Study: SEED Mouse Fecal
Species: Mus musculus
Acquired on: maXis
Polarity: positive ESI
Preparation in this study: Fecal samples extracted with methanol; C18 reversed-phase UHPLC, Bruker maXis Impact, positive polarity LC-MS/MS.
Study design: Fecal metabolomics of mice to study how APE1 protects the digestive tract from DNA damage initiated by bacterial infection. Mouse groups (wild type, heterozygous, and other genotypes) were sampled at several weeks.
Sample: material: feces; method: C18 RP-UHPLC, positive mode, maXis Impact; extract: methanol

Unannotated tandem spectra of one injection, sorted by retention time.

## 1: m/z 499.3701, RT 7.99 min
mz,intensity
499.3707,999
497.3545,280
497.2804,33
496.3374,33
267.1183,25
223.0941,31
209.0730,28
197.0749,36
195.0972,31
181.0816,30
147.1154,24
137.0547,30
123.1136,53
123.0401,71

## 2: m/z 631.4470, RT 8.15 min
mz,intensity
631.4506,999
629.4336,596
629.3706,119
628.4248,136
353.2266,121
335.2131,325
333.1987,166
321.2390,109
319.2228,223
317.2063,200
315.1919,133
181.0813,155
137.0558,118
123.0395,140

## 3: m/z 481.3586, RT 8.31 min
mz,intensity
481.3590,999
479.3371,101
478.3349,163
397.3046,113
295.1489,74
282.2744,78
264.2674,243
237.1054,97
209.0726,77
195.0939,95
193.0798,82
181.0807,103
137.0536,127
123.0397,171

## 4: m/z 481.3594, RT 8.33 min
mz,intensity
481.3608,999
479.3305,111
478.3413,73
397.3073,118
277.1388,67
251.1230,77
237.1065,104
223.0911,76
195.0971,72
193.0845,94
137.0542,88
123.0397,125
121.0610,79
95.0855,64

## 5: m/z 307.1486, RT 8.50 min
mz,intensity
307.1467,156
305.1527,999
249.1059,47

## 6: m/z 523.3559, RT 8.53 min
mz,intensity
523.3545,999
521.3419,71
463.3237,39
462.3134,224
448.3025,64
440.3334,41
388.2779,34
339.2831,51
306.2755,33
265.2667,52
264.2654,151
123.0390,37
121.0621,32
109.0992,38

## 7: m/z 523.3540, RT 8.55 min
mz,intensity
523.3524,999
521.3724,228
463.3156,157
462.3160,597
339.2867,190
335.1773,95
306.2754,196
265.2645,114
264.2645,386
235.1247,132
227.1260,99
181.0837,112
137.0555,136
123.0793,91

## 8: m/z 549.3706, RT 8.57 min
mz,intensity
549.3698,999
547.4221,60
547.3536,216
546.8707,32
489.3903,45
339.2837,68
281.1315,33
267.1166,83
211.0911,161
209.0773,47
197.0764,35
181.0806,63
137.0557,36
123.0396,64

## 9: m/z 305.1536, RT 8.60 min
mz,intensity
305.1531,999
303.1916,53
303.1125,45
247.0914,48
123.0787,53

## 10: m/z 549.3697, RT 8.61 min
mz,intensity
549.3707,999
547.3539,110
546.4064,11
546.3501,11
487.4013,11
267.1203,25
261.1086,13
221.1111,15
211.0910,25
209.0777,18
197.0740,20
195.0954,14
123.0403,19
109.0995,11

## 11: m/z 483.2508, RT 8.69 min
mz,intensity
483.2505,65
481.3613,999
481.2576,199
351.1736,90
295.1447,66
283.2603,85
237.1046,78
235.1293,85
228.2294,128
209.0757,71
197.0776,85
181.0813,114
137.0535,69
123.0404,258

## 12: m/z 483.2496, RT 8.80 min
mz,intensity
481.3598,999
481.2548,389
295.1451,111
283.2614,159
237.1075,194
211.0889,128
200.2021,102
193.0795,106
181.0811,104
137.0546,110
135.0787,118
123.0796,125
123.0411,335
121.0601,127

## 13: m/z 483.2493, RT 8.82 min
mz,intensity
481.3615,999
481.2569,281
351.1768,96
295.1486,102
293.1358,92
253.1350,121
237.1100,151
228.2287,91
209.0745,90
195.0966,107
181.0801,140
137.0530,98
123.0391,357
121.0592,137

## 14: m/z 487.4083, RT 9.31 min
mz,intensity
487.4088,999
485.3930,121
485.3597,55
485.3052,26
431.3464,19
295.1474,28
255.1153,30
209.0765,32
197.0760,38
181.0809,29
158.9615,18
137.0534,32
123.0390,63
90.9758,34

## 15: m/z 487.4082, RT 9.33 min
mz,intensity
487.4081,999
485.3863,126
267.1142,29
255.1133,52
253.1052,31
223.0913,57
211.0897,35
209.0728,80
197.0738,38
195.0968,43
181.0844,65
163.0690,37
137.0565,42
123.0407,138

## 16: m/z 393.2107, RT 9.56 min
mz,intensity
393.2073,999
391.2360,171
391.1747,85
335.1746,60
333.1628,50
237.1070,57
235.1276,88
223.0945,104
209.0770,55
205.0789,49
191.0641,52
163.0670,59
149.0216,68
90.9754,48

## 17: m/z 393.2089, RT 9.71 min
mz,intensity
393.2065,999
391.2386,109
391.1964,88
335.1771,81
335.1422,55
333.2716,44
277.1407,45
237.1071,50
223.1284,50
193.0794,47
163.0703,47
137.0568,43
123.0407,93
90.9747,42

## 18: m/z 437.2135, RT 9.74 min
mz,intensity
435.2275,579
307.1499,458
252.8741,492
251.1215,744
251.0890,315
237.1091,398
221.1100,422
209.0774,706
193.0827,434
184.8873,990
181.0820,608
177.0883,354
123.0400,999
121.0604,372

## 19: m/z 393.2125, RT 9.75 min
mz,intensity
391.3078,391
391.2408,999
391.1943,674
335.1801,911
333.1618,432
237.1060,819
235.1266,454
223.1277,425
223.0900,457
207.0938,422
195.0968,432
193.0803,782
123.0404,599
90.9772,507

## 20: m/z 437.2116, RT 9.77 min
mz,intensity
435.2638,209
435.1909,255
267.1205,224
252.8746,328
237.1053,262
223.0927,191
193.0816,355
191.0640,212
184.8865,999
181.0813,208
177.0862,209
137.0557,240
123.0390,441
121.0619,194

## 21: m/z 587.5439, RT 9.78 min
mz,intensity
587.5437,999
585.4788,151
530.4544,24
529.4549,47
329.1520,26
251.1207,24
209.0759,35
197.0779,28
195.0969,25
193.0817,37
183.0599,27
181.0796,42
137.0560,69
123.0403,36

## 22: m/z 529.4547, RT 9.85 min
mz,intensity
529.4554,999
527.4408,153
527.3840,28
237.1087,33
226.9484,40
211.0928,31
209.0751,43
197.0766,46
195.0959,27
193.0811,31
181.0808,35
158.9623,42
137.0562,47
123.0412,67

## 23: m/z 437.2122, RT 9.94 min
mz,intensity
435.2281,421
311.1488,298
307.1484,374
252.8720,488
251.1216,325
237.1062,570
235.1268,338
209.0765,687
193.0811,379
191.0648,313
184.8859,999
181.0801,363
179.0643,431
123.0392,735

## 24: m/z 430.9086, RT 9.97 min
mz,intensity
429.3067,142
429.2601,82
429.1690,75
255.1164,80
226.9486,526
223.0936,121
191.0648,86
184.8871,178
179.1019,111
179.0617,80
164.0753,70
158.9622,999
123.0408,138
90.9757,689

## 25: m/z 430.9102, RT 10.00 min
mz,intensity
429.3071,138
375.2505,90
226.9489,340
223.0920,157
209.0752,152
197.0772,182
184.8872,323
183.0594,96
181.0811,145
158.9621,999
137.0562,130
125.0197,106
123.0404,275
90.9759,696

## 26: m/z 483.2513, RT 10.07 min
mz,intensity
481.2552,999
295.1491,204
251.1229,246
237.1071,451
223.0912,157
221.1126,250
209.0769,282
197.0767,210
195.0976,269
193.0806,158
181.0789,363
179.0639,164
177.0847,176
123.0399,584

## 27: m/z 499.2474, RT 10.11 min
mz,intensity
295.1470,208
267.1188,223
255.1185,242
237.1074,251
235.1275,248
226.9480,426
197.0775,252
195.0964,254
193.0804,213
181.0813,535
158.9617,999
137.0554,366
123.0396,834
90.9756,382

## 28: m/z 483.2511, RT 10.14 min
mz,intensity
483.2564,273
481.2584,999
293.1681,218
237.1070,256
223.0916,253
221.1113,244
209.0745,291
195.0950,244
193.0818,257
181.0815,231
179.0620,215
177.0850,228
123.0406,558
121.0601,210

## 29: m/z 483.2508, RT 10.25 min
mz,intensity
483.2513,268
481.2590,999
295.1476,197
293.1339,210
267.1159,168
237.1079,430
235.1263,197
223.0941,270
197.0726,156
195.0965,171
181.0798,274
137.0558,291
123.0404,514
121.0599,299

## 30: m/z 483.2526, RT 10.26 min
mz,intensity
483.2528,184
481.2589,999
295.1501,203
237.1080,263
235.1257,170
223.0922,220
221.1138,175
209.0756,179
197.0778,193
195.0980,238
193.0792,263
181.0804,325
179.0648,213
123.0399,539
